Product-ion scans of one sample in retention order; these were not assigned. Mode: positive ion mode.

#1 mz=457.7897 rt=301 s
131.0753: 323
133.1067: 54
135.1202: 64
145.1035: 44
147.1211: 86
149.1379: 47
159.1209: 83
161.1391: 77
173.1392: 47
195.1418: 49
197.1351: 65
213.1683: 50
228.0539: 59
297.1980: 52
355.2675: 152
369.1975: 49
389.2538: 999
390.2597: 62
413.2598: 88
427.1990: 49
429.2331: 79
431.2673: 183
445.2051: 70
447.2446: 162
449.2756: 55
455.2152: 50
455.2688: 74
456.2761: 63

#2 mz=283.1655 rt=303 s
93.0758: 110
95.0928: 106
105.0752: 133
107.0905: 175
119.0907: 195
131.0911: 129
133.1070: 130
143.0594: 160
143.0899: 112
145.1050: 193
147.1219: 119
157.1056: 136
159.1225: 260
161.1394: 147
181.0937: 110
187.1119: 275
196.1139: 109
197.1135: 196
200.1186: 313
203.0636: 156
206.1185: 682
215.1241: 874
224.1294: 999
233.1340: 248
251.1001: 153
269.1108: 133
269.1947: 139
271.1252: 166

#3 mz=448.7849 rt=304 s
95.0920: 71
107.0913: 95
119.0899: 58
121.1049: 63
131.0903: 62
133.1065: 88
135.1207: 87
145.1059: 85
147.1227: 85
159.1223: 162
161.1372: 131
173.1370: 91
175.1520: 61
177.1320: 79
195.1439: 102
255.2118: 64
337.2547: 81
355.2658: 394
356.2692: 129
373.2745: 90
393.2141: 74
411.2239: 208
412.2253: 60
429.2344: 449
430.2336: 165
437.2764: 62
446.3997: 110
447.2441: 999

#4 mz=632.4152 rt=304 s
109.1062: 76
131.0758: 733
145.1080: 76
147.1229: 94
159.1225: 110
161.1376: 209
189.1187: 85
207.1394: 75
329.1476: 88
337.2571: 138
355.2676: 999
356.2704: 253
373.2783: 438
377.2095: 73
411.2236: 164
429.2326: 323
430.2349: 109
447.2440: 545
448.2485: 162
463.2402: 72
465.2548: 489
466.2595: 335
483.2670: 79
536.2346: 244
565.3553: 124
629.3046: 92
630.3220: 80
632.4145: 851

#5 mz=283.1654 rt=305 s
81.0769: 117
91.0614: 117
95.0917: 178
105.0757: 193
107.0907: 119
109.1063: 129
119.0904: 205
131.0906: 143
133.1070: 155
144.0677: 123
145.1060: 148
147.1222: 165
159.1214: 333
161.1371: 141
178.1013: 153
187.1127: 196
191.1134: 120
196.1138: 139
197.1136: 268
200.1192: 283
203.0629: 129
206.1185: 769
215.1241: 861
224.1298: 999
233.1346: 366
269.1092: 127
269.1932: 157
271.1209: 133

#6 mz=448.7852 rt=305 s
95.0911: 70
109.1077: 74
119.0906: 70
121.1063: 120
133.1048: 102
135.1211: 82
142.1273: 91
145.1053: 137
147.1219: 189
149.1377: 79
159.1231: 202
161.1373: 87
175.1524: 74
177.1318: 70
185.1357: 75
199.1532: 110
255.2125: 95
271.2028: 94
337.2566: 84
355.2662: 355
356.2691: 121
373.2781: 124
411.2257: 175
412.2241: 114
429.2333: 472
430.2386: 175
446.4041: 76
447.2436: 999

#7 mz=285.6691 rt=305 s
81.0766: 89
93.0758: 81
95.0909: 123
105.0751: 176
107.0911: 83
119.0917: 78
121.1065: 84
133.1067: 107
145.1056: 129
147.1214: 77
159.1218: 200
161.1373: 101
178.1023: 94
181.0949: 79
187.1121: 161
191.1125: 96
196.1010: 108
197.1127: 205
200.1186: 215
203.0632: 100
206.1192: 586
209.1250: 96
215.1242: 735
224.1290: 999
233.1345: 268
251.1013: 92
269.1115: 138
271.1269: 108

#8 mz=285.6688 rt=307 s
93.0755: 105
95.0914: 132
105.0746: 91
109.1077: 110
119.0904: 127
121.1060: 96
131.0918: 97
135.1224: 92
144.0675: 120
145.1068: 124
147.1219: 127
159.1220: 237
178.1022: 135
185.0531: 90
187.1105: 109
196.1111: 123
197.1128: 160
200.1193: 209
203.0615: 136
203.1044: 108
206.1190: 448
209.1264: 89
215.1236: 853
224.1295: 999
233.1344: 301
251.0984: 104
269.1110: 114
271.1263: 155

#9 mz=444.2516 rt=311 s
94.0717: 50
96.0874: 32
120.0861: 43
122.0655: 184
124.0812: 509
125.0820: 30
130.0549: 30
133.1065: 27
138.0966: 999
139.0990: 131
140.1126: 519
141.1161: 50
145.1066: 35
159.1234: 37
207.1538: 160
233.1662: 29
235.1480: 80
251.1797: 509
252.1837: 80
253.1948: 214
279.1743: 119
281.1921: 31
355.2670: 36
400.2248: 28
401.2336: 27
411.2227: 46
429.2328: 47
444.2529: 168

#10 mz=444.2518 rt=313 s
93.0751: 41
94.0719: 57
96.0886: 44
107.0927: 53
120.0861: 70
122.0660: 176
124.0812: 739
125.0856: 59
138.0966: 999
139.1000: 120
140.1124: 579
145.1080: 43
147.1206: 39
149.1387: 38
159.1217: 62
161.1384: 60
166.0908: 48
177.1309: 41
207.1522: 163
235.1499: 78
251.1796: 396
252.1828: 86
253.1943: 245
279.1745: 76
317.1890: 39
355.2657: 59
429.2295: 56
444.2489: 122

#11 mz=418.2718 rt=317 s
84.0508: 81
86.1021: 63
95.0907: 68
107.0914: 72
112.1175: 652
118.0914: 127
119.0914: 76
121.1061: 117
130.0710: 65
133.1050: 93
137.0645: 68
145.1086: 118
146.1014: 999
147.1066: 121
149.1403: 87
159.1227: 169
166.0906: 152
170.1114: 92
213.1680: 67
241.1985: 71
259.1844: 754
260.1906: 88
293.1914: 84
295.1483: 407
296.1478: 109
335.1900: 173
381.3167: 73
416.2408: 73

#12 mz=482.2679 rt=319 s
86.1025: 83
120.0853: 43
124.1170: 28
126.1327: 42
132.0849: 43
158.1017: 259
159.1056: 30
160.0806: 80
160.1177: 36
166.0917: 32
169.1383: 121
176.1118: 646
177.1142: 80
188.1484: 255
189.1508: 47
203.1231: 32
245.1689: 131
246.1728: 29
273.1635: 31
279.1744: 87
289.1946: 601
290.1985: 139
317.1839: 345
318.1852: 61
335.1927: 999
336.1953: 161
353.2028: 547
354.2072: 104

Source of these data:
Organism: Mus musculus
Instrument: impact
Preparation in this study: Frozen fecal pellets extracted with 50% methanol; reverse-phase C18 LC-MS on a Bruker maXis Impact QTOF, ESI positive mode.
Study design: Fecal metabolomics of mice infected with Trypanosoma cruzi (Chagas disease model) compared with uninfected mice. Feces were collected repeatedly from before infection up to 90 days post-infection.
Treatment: Trypanosoma cruzi infection (CL+Luc)
Material: feces
Method: LC-MS C18 positive ESI, maXis Impact
Time: day 17 post-infection
Latitude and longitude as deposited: 32.84 N, 117.26 W
Extract: 50% methanol
Infection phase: post
Health: Chagas disease (infected)
